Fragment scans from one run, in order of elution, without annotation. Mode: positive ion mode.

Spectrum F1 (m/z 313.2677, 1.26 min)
109.1508 100
133.0885 89
295.0663 75
253.0807 60
115.0468 57
294.1710 56
297.2307 51
257.2551 49
165.1548 47
179.1156 47
219.9597 42
101.0328 41
206.9846 39
185.0345 38
208.9611 38
150.0564 35
144.9153 32
251.1011 29
131.1020 28
282.1486 28
249.9906 27
237.9902 26
103.1203 26
306.9593 26
181.1201 25
135.1672 24
283.0532 22
169.1781 22

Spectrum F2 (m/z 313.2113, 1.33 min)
150.0348 100
144.9681 25
133.0952 20
257.2577 18
109.0876 17
239.1056 16
151.0562 15
295.2336 13
225.0530 13
251.9519 13
295.0406 13
123.0850 13
101.0060 10
292.8911 9
189.0624 9
301.3671 9
177.0190 9
221.0984 8
268.2985 8
207.0938 8
136.1466 7
237.0892 7
211.1304 7
137.0129 7
251.1894 7
294.0052 7
167.1445 6
293.1159 6

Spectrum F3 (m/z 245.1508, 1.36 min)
120.0695 100
217.0694 83
186.1457 53
225.0404 26
103.0157 18
200.0221 17
223.8357 13
185.1531 12
147.0633 11
161.1363 9
225.9190 8
189.0219 8
209.1045 8
211.1157 8
216.1162 7
175.0916 7
187.1580 7
203.0844 7
159.0220 5
215.0621 5
197.0815 5
226.2785 5
118.1471 5
194.0531 4
217.9593 4
201.2086 4
207.0483 4
125.0839 4

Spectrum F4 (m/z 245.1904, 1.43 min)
217.0466 100
120.0905 81
186.1799 49
225.0203 42
215.0771 24
125.1155 22
200.0493 19
221.8343 18
224.2468 17
189.1675 14
225.9740 13
147.0574 13
199.1784 13
121.0954 12
184.1399 11
144.9905 11
127.1154 11
215.9912 11
188.8033 11
100.0495 10
211.0524 10
143.8344 9
188.0827 8
203.1782 7
143.0508 6
202.1152 6
226.7711 6
175.1467 6

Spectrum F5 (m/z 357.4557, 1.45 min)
339.1908 100
145.0541 90
133.0445 84
265.1845 76
251.0502 56
338.1325 47
340.1347 47
269.1862 45
340.9746 45
188.9509 38
268.7106 35
247.2436 34
295.0703 34
297.0842 31
246.0842 25
332.2483 25
311.2094 24
206.9674 23
336.0248 20
189.1122 20
320.1814 20
347.1155 19
301.2092 19
176.8377 18
298.3344 18
324.7094 17
322.1624 16
221.8355 16

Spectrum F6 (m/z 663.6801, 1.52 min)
607.3557 100
551.2692 81
552.2937 42
495.2062 31
608.2938 26
496.2922 14
553.3094 6
334.1912 6
638.8970 4
644.9836 4
381.9583 4
535.2618 4
454.1895 4
616.8622 3
648.2151 3
541.5436 3
640.8342 3
549.1935 3
536.0217 3
660.3986 3
606.7598 3
608.6597 3
643.4612 2
621.6484 2
301.1468 2
590.1158 2
601.9736 2
641.2549 2

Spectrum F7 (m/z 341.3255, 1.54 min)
321.2339 100
285.1974 98
322.2259 97
323.1615 90
265.2454 81
217.1292 56
267.0919 50
282.2529 47
312.2639 43
283.9910 43
297.2961 40
294.0559 39
247.2976 38
146.0219 38
323.3942 36
277.0585 35
121.1333 34
311.0219 31
229.9594 31
317.8990 29
309.1202 27
295.8030 27
304.1870 26
135.1157 25
312.9455 25
280.8969 25
280.1067 24
253.8969 23

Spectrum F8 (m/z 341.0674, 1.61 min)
322.1120 100
265.2405 73
322.9521 65
323.9354 59
253.9470 37
295.7616 35
324.2079 34
163.0856 33
167.0734 32
305.9895 32
278.1116 30
304.0235 28
316.0867 27
241.0771 26
137.1410 26
123.0799 25
321.0959 24
279.7859 23
316.7843 22
176.0846 22
318.6779 22
318.9687 21
282.1826 20
124.0782 19
313.2893 19
249.2092 19
310.0730 18
317.8525 18

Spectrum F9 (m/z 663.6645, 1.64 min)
607.2914 100
551.2618 85
552.2458 32
608.2469 23
496.2192 23
495.2089 23
601.8280 5
603.9905 5
609.3282 5
495.3525 4
646.8883 3
608.6599 3
607.5873 3
425.9605 3
659.9326 3
551.6633 3
600.0869 3
644.0479 3
553.3618 3
642.6131 3
591.5533 3
590.3363 2
545.9601 2
652.7717 2
645.0424 2
634.2747 2
478.7409 2
401.6788 2

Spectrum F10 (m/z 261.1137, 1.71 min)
136.0310 100
241.0816 57
232.8163 40
173.1402 38
240.7413 31
233.1230 29
177.1211 27
146.0841 27
241.7813 25
244.1784 23
138.1467 20
135.1156 19
243.0497 19
111.8966 18
228.1154 18
214.9596 17
233.9905 17
225.0532 16
242.1116 16
109.1465 16
223.0490 15
146.9765 15
237.9593 14
212.2407 13
119.9958 13
113.8971 12
164.0221 12
229.7778 10

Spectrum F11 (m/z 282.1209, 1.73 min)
247.2143 100
265.1139 86
263.1155 75
248.9812 28
207.2601 26
139.0157 26
149.1145 25
163.0987 22
226.1075 20
244.0832 19
245.2062 19
107.0390 17
266.1378 16
262.0671 16
264.1495 15
224.1158 15
137.0508 15
125.1204 15
167.0592 14
241.9782 14
161.1153 13
151.0955 13
272.0844 12
192.0553 12
216.8657 11
121.0951 11
251.9940 11
253.0272 10

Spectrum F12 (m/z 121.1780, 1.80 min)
102.0831 100

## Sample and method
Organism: Fungi
MS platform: amaZon X
Preparation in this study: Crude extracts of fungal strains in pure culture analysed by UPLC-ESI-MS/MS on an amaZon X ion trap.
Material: crude extract of pure fungal culture
Setting: root endosphere isolate
Method: UPLC-ESI-MS/MS, amaZon X
Title: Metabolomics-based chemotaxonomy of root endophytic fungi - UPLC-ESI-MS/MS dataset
